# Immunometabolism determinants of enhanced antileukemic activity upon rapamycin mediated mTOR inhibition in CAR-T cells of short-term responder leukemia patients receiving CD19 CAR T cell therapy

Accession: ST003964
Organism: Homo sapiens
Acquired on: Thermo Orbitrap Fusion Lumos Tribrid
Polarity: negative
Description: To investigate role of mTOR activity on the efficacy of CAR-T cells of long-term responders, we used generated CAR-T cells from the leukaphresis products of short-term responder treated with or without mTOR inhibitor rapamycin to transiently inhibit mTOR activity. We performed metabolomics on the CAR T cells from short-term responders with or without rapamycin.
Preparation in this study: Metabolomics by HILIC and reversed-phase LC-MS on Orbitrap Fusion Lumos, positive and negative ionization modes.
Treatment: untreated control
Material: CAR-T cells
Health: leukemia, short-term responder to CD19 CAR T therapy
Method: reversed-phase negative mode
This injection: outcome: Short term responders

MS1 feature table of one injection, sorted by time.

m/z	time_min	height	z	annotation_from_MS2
498.7840	0.33	9.7e5	-
225.8974	0.45	2.2e6	1
116.9285	0.63	9.3e6	-
207.9311	0.63	3.6e6	-
145.9309	0.63	2.4e6	-
117.9286	0.63	1.2e6	-
173.9262	0.63	1.1e6	-
129.9364	0.63	9.5e5	-
239.9029	0.67	7.6e5	-
233.9309	0.67	7.6e5	-
116.9285	0.74	9.1e6	1
235.9260	0.75	1.2e7	1
352.8536	0.75	2.4e6	-
145.9309	0.75	2.3e6	-
261.8508	0.75	1.4e6	-
198.9364	0.75	1.1e6	-
144.9235	0.82	9.5e5	1
115.9208	0.84	1.0e6	-
158.9786	0.91	6.1e6	1
272.9588	0.91	2.2e6	1
275.9059	0.91	2.0e6	1
130.9836	0.91	1.0e6	1
174.9561	0.92	9.8e5	1
100.9336	0.93	7.1e5	-
226.9660	0.95	1.7e6	1
132.8678	0.95	9.0e5	-
134.8653	0.95	8.2e5	-
362.9409	0.96	2.0e6	1
294.9535	0.96	1.1e6	1
430.9285	0.96	7.6e5	1
498.9158	0.96	7.1e5	-
371.9009	0.97	1.8e6	1
439.8888	0.97	1.7e6	-
507.8758	0.97	1.6e6	1
394.8907	0.97	1.2e6	-
643.8511	0.97	9.8e5	1
575.8633	0.97	9.0e5	1
365.8877	0.97	8.4e5	-
410.8609	0.97	7.3e5	-
342.8728	0.97	7.3e5	-
566.9031	0.97	6.9e5	-
861.3491	1.01	1.0e6	2
758.8665	1.02	5.3e6	1
894.8412	1.02	2.7e6	1
962.8281	1.02	2.0e6	1
827.3558	1.02	1.2e6	2
1132.7970	1.02	1.1e6	1
314.9327	1.02	1.1e6	-
1098.8022	1.02	9.5e5	1
895.3427	1.02	9.3e5	-
860.8471	1.03	9.1e6	1
928.8346	1.03	5.9e6	1
690.8792	1.03	5.4e6	1
996.8222	1.03	3.4e6	1
1004.8091	1.03	2.4e6	1
1038.8032	1.03	2.1e6	1
1064.8098	1.03	1.9e6	1
759.3681	1.03	1.4e6	2
691.3809	1.03	1.4e6	2
1072.7967	1.03	1.4e6	1
725.3746	1.03	1.4e6	-
1030.8151	1.03	1.4e6	1
793.3619	1.03	1.3e6	-
971.3173	1.03	1.1e6	2
1208.7717	1.03	8.0e5	-
929.3368	1.03	7.8e5	2
1174.7778	1.03	7.8e5	-
963.3305	1.03	7.7e5	-
1039.3048	1.03	7.0e5	2
520.9101	1.04	3.8e7	1
588.8978	1.04	3.6e7	1
656.8856	1.04	2.6e7	1
724.8727	1.04	2.2e7	1
792.8599	1.04	1.5e7	1
766.8534	1.04	6.1e6	1
732.8599	1.04	6.0e6	1
800.8470	1.04	5.7e6	1
834.8410	1.04	5.0e6	1
868.8341	1.04	4.2e6	1
826.8540	1.04	3.8e6	1
664.8727	1.04	3.7e6	1
902.8278	1.04	3.7e6	1
936.8219	1.04	3.3e6	1
970.8154	1.04	2.9e6	1
1080.7837	1.04	2.6e6	1
622.8918	1.04	1.9e6	-
767.3550	1.04	1.7e6	2
1148.7712	1.04	1.6e6	1
801.3486	1.04	1.6e6	2
733.3616	1.04	1.6e6	2
835.3424	1.04	1.5e6	2
1046.7894	1.04	1.5e6	1
869.3359	1.04	1.5e6	2
1106.7905	1.04	1.3e6	1
903.3294	1.04	1.2e6	2
1182.7638	1.04	1.1e6	1
1140.7845	1.04	1.1e6	1
937.3237	1.04	1.0e6	2
657.3874	1.04	1.0e6	-
1005.3107	1.04	8.3e5	2
979.3041	1.04	8.0e5	2
112.9856	1.05	4.6e7	1
316.9480	1.05	4.5e7	1
248.9605	1.05	4.2e7	1
452.9230	1.05	4.1e7	1
384.9352	1.05	3.8e7	1
740.8466	1.05	1.5e7	1
808.8338	1.05	1.1e7	1
180.9731	1.05	1.0e7	1
876.8209	1.05	7.7e6	1
698.8663	1.05	5.9e6	1
944.8083	1.05	5.0e6	1
1012.7962	1.05	3.8e6	1
842.8275	1.05	3.4e6	1
910.8148	1.05	3.0e6	1
630.8793	1.05	2.1e6	1
978.8023	1.05	2.0e6	1
699.3680	1.05	1.4e6	2
1216.7583	1.05	1.2e6	1
986.7897	1.05	1.2e6	1
1114.7767	1.05	1.0e6	1
911.3165	1.05	1.0e6	2
665.3747	1.05	1.0e6	2
1054.7770	1.05	1.0e6	1
809.3357	1.05	1.0e6	1
945.3098	1.05	9.5e5	2
843.3288	1.05	9.4e5	2
1284.7452	1.05	8.7e5	1
1122.7649	1.05	8.2e5	1
707.3550	1.05	7.4e5	2
1013.2974	1.05	7.4e5	2
604.8720	1.06	1.7e7	1
536.8840	1.06	1.5e7	1
672.8595	1.06	1.5e7	1
468.8967	1.06	1.3e7	1
400.9094	1.06	7.6e6	1
332.9219	1.06	5.8e6	1
688.8332	1.06	4.1e6	1
774.8401	1.06	3.9e6	1
824.8078	1.06	3.9e6	1
706.8532	1.06	3.4e6	1
892.7950	1.06	2.5e6	1
960.7823	1.06	2.1e6	1
782.8278	1.06	1.9e6	1
816.8208	1.06	1.8e6	1
850.8146	1.06	1.8e6	1
748.8334	1.06	1.7e6	1
918.8022	1.06	1.6e6	1
884.8081	1.06	1.6e6	1
952.7954	1.06	1.5e6	1
714.8405	1.06	1.4e6	1
1020.7834	1.06	1.1e6	1
638.8660	1.06	9.8e5	1
741.3483	1.06	9.5e5	-
1096.7578	1.06	9.5e5	1
775.3419	1.06	9.5e5	2
877.3224	1.06	9.1e5	2
680.8462	1.06	8.7e5	-
1088.7710	1.06	8.2e5	1
926.7886	1.06	7.1e5	-
756.8203	1.07	4.6e6	1
620.8458	1.07	4.1e6	1
552.8581	1.07	3.3e6	1
264.9343	1.07	2.7e6	-
484.8707	1.07	2.3e6	-
1028.7697	1.07	1.4e6	1
416.8837	1.07	1.0e6	-
772.7942	1.07	9.8e5	-
128.9596	1.07	8.6e5	-
840.7813	1.07	7.5e5	-
704.8070	1.07	7.5e5	-
858.8013	1.07	7.3e5	-
851.3160	1.07	7.1e5	2
828.9066	1.08	1.1e6	-
760.9193	1.08	8.7e5	-
862.8998	1.08	8.0e5	-
896.8936	1.08	7.0e5	-
509.0410	1.09	8.3e6	1
577.0286	1.09	6.7e6	1
645.0165	1.09	5.5e6	1
713.0037	1.09	4.4e6	1
780.9909	1.09	3.6e6	1
848.9781	1.09	2.4e6	-
728.9777	1.09	2.3e6	1
660.9906	1.09	2.3e6	1
796.9647	1.09	2.2e6	1
593.0028	1.09	2.1e6	-
525.0149	1.09	1.9e6	1
864.9519	1.09	1.8e6	1
916.9655	1.09	1.6e6	-
457.0279	1.09	1.4e6	-
932.9395	1.09	1.3e6	-
984.9532	1.09	1.1e6	-
1000.9268	1.09	1.1e6	-
305.0790	1.10	2.3e7	1	C8H18N2O4S [M-H+HCOONa]-
441.0539	1.10	9.5e6	1
373.0662	1.10	8.2e6	1
633.1474	1.10	2.2e6	1
701.1347	1.10	1.8e6	-
769.1217	1.10	1.3e6	-
837.1089	1.10	1.2e6	-
905.0965	1.10	9.6e5	-
321.0529	1.10	7.4e5	-
237.0914	1.12	5.5e7	1	C8H18N2O4S [M-H]-
497.1721	1.12	6.1e6	1
565.1594	1.12	1.8e6	1
475.1902	1.12	1.2e6	1
327.9698	1.12	1.2e6	-
395.9571	1.12	9.2e5	-
588.0505	1.12	9.1e5	-
463.9446	1.12	7.0e5	-
213.0492	1.13	1.3e6	-
452.0757	1.13	1.3e6	-
520.0628	1.13	1.2e6	-
131.0462	1.13	1.0e6	-
337.0167	1.13	9.4e5	1
405.1427	1.13	9.1e5	-
259.9821	1.13	7.8e5	-
644.1690	1.13	7.1e5	-
225.0616	1.14	1.0e7	1	C7H13O8-
384.0879	1.14	6.8e6	1
191.9948	1.14	4.0e6	1
362.1061	1.14	2.1e6	1
428.1086	1.14	1.1e6	1
531.0844	1.14	8.0e5	1
140.0118	1.14	8.0e5	-
271.0039	1.14	4.7e6	1
145.0619	1.14	4.1e6	1
179.0561	1.14	2.9e6	1
132.0302	1.14	2.7e6	1
406.1266	1.14	1.9e6	1
249.0220	1.14	9.8e5	-
292.0586	1.14	7.5e5	-
124.0074	1.15	4.1e7	1	C2H7NO3S [M-H]-
293.0425	1.15	3.7e6	1
315.0246	1.15	2.3e6	1
214.0485	1.15	1.8e6	1
223.9327	1.15	9.1e5	-
115.9208	1.15	7.4e5	-
440.0392	1.15	7.0e5	-
146.0459	1.16	2.7e7	1	C5H9NO4 [M-H]-
128.0353	1.16	2.6e6	1
168.0279	1.16	2.3e6	1
228.0642	1.16	2.2e6	1	C6H15NO6P-
315.0809	1.16	2.1e6	1
236.0154	1.16	2.1e6	1
214.0333	1.16	1.9e6	-
168.0431	1.16	1.6e6	1
337.0630	1.16	1.3e6	-
381.1101	1.16	1.1e6	-
359.0449	1.16	9.0e5	-
302.1011	1.17	4.4e6	1
242.0799	1.17	3.1e6	1	C7H17NO6P-
286.0602	1.17	3.0e6	1	C8H16NO8S-
181.0718	1.17	1.6e6	-
116.9286	1.18	8.0e6	-
164.9571	1.18	3.2e6	-
243.9662	1.18	3.1e6	-
266.0047	1.18	2.8e6	-
277.0330	1.18	1.5e6	-
280.0356	1.18	1.1e6	-
287.9867	1.18	1.1e6	-
117.9287	1.18	9.4e5	-
363.9253	1.18	9.0e5	-
385.9637	1.18	8.5e5	-
357.0505	1.18	7.8e5	-
354.0727	1.19	4.9e6	1
215.0328	1.19	3.1e6	1
221.9844	1.19	1.5e6	-
244.0228	1.19	1.4e6	-
335.0687	1.19	8.6e5	-
194.9468	1.20	4.5e7	1
216.9286	1.20	1.1e7	-
314.9058	1.20	1.1e7	-
292.9238	1.20	8.0e6	-
196.8949	1.20	7.5e6	-
412.8828	1.20	6.9e6	-
198.9178	1.20	4.4e6	-
336.8877	1.20	3.8e6	-
434.8647	1.20	3.1e6	-
532.8416	1.20	2.3e6	-
510.8595	1.20	1.8e6	-
443.8125	1.20	1.4e6	1
452.0500	1.20	1.2e6	1
630.8190	1.20	1.2e6	-
456.8468	1.20	1.1e6	-
292.0726	1.20	1.1e6	-
554.8232	1.20	9.4e5	-
259.0227	1.20	9.3e5	1
550.0268	1.20	8.7e5	-
197.8949	1.20	8.2e5	-
541.7893	1.20	8.1e5	-
318.8770	1.20	7.5e5	-
274.8873	1.20	7.1e5	-
652.8009	1.20	7.1e5	-
330.8798	1.20	6.8e5	-
176.9361	1.21	2.7e7	-
154.9286	1.21	4.5e6	-
381.8121	1.21	2.5e6	-
221.8350	1.21	1.8e6	1
156.9256	1.21	1.6e6	-
319.8120	1.21	1.5e6	-
390.9009	1.21	1.3e6	-
158.9256	1.21	1.1e6	-
321.8090	1.21	1.0e6	-
383.8092	1.21	7.7e5	-
132.9466	1.23	9.7e6	-
134.9431	1.23	3.4e6	-
233.8353	1.23	8.0e5	-
134.8950	1.23	2.5e7	-
136.8919	1.23	8.5e6	-
135.8950	1.23	2.8e6	1
171.0068	1.23	1.4e6	-
132.9007	1.23	1.2e6	-
162.8393	1.24	1.6e6	-
160.8423	1.25	2.1e6	-
153.8691	1.26	4.5e6	-
257.8118	1.26	1.9e6	1
223.8320	1.26	1.1e6	-
169.8344	1.26	8.1e5	-
155.8661	1.27	3.1e6	-
174.8401	1.27	2.8e6	-
172.8431	1.27	2.7e6	-
209.8088	1.27	1.6e6	-
207.8118	1.27	1.1e6	-
176.8373	1.27	9.2e5	-
157.8634	1.27	7.8e5	-
211.8059	1.27	7.7e5	-
207.8370	1.30	3.5e6	1
179.8424	1.30	1.1e6	-
160.8427	1.31	3.1e6	-
162.8397	1.31	2.7e6	-
164.8368	1.31	8.0e5	-
197.8083	1.32	6.1e7	-
195.8121	1.32	4.9e7	-
199.8049	1.32	3.0e7	1
193.8170	1.32	2.8e6	-
198.8084	1.32	1.3e6	1
196.8122	1.32	1.0e6	-
205.8400	1.33	3.6e6	1
322.0458	1.33	1.2e6	1
177.8454	1.34	1.1e6	-
413.6513	1.40	7.1e5	-
411.6544	1.40	6.8e5	-
126.9053	1.41	9.5e5	-
225.8975	1.48	1.6e6	1
241.8922	1.48	7.8e5	-
133.0143	1.50	1.3e6	1	C4H5O5-
215.8688	1.51	1.7e6	1
257.8194	1.52	6.8e5	-
284.9634	1.54	7.2e5	1
134.8946	1.55	9.8e5	-
116.9286	1.57	8.8e6	-
348.1681	1.57	1.9e6	1
117.9287	1.57	1.0e6	1
394.1735	1.57	9.7e5	1
270.0520	1.57	8.9e5	1
269.0443	1.58	9.6e5	-
115.9208	1.61	6.9e5	-
323.0287	1.63	1.0e7	1
444.0330	1.63	8.2e5	1
346.0559	1.65	4.0e7	1
445.9807	1.65	1.9e6	1
444.9729	1.65	1.6e6	-
414.0435	1.65	1.6e6	1	C11H14N5NaO9P-
693.1189	1.65	1.5e6	1
205.8397	1.65	7.3e5	-
135.0312	1.69	2.6e6	1	C5H3N4O-
174.0408	1.69	2.0e6	1
286.1747	1.69	1.2e6	1
124.1219	1.69	8.8e5	1
362.0508	1.70	2.8e6	1
233.9469	1.70	9.2e5	1
347.0399	1.72	1.1e6	1
283.9331	1.78	1.1e6	1
195.0448	1.79	9.3e7	1
444.0088	1.79	7.4e6	1
293.9620	1.79	7.0e6	-
413.0793	1.79	3.2e6	1
194.0394	1.79	2.8e6	-
114.0277	1.79	2.1e6	1
188.9802	1.79	2.0e6	1
113.0214	1.79	1.7e6	-
294.9697	1.79	1.5e6	1
465.9907	1.79	1.5e6	1
496.9202	1.79	8.3e5	1
191.0203	1.81	2.6e6	1	Citric acid, C6H8O7 [M-H]-
203.9665	1.81	7.4e5	1
212.9109	1.91	7.6e5	-
112.9853	1.92	1.9e8	1
226.9785	1.92	1.2e7	1
439.8884	1.92	1.9e6	1
402.8987	1.92	1.1e6	1
507.8755	1.93	4.6e6	1
248.9604	1.93	3.5e6	1
411.8935	1.93	2.5e6	1
429.8596	1.93	1.6e6	1
692.7909	1.93	7.2e5	1
351.8435	1.94	1.3e6	-
643.8510	1.94	1.2e6	1
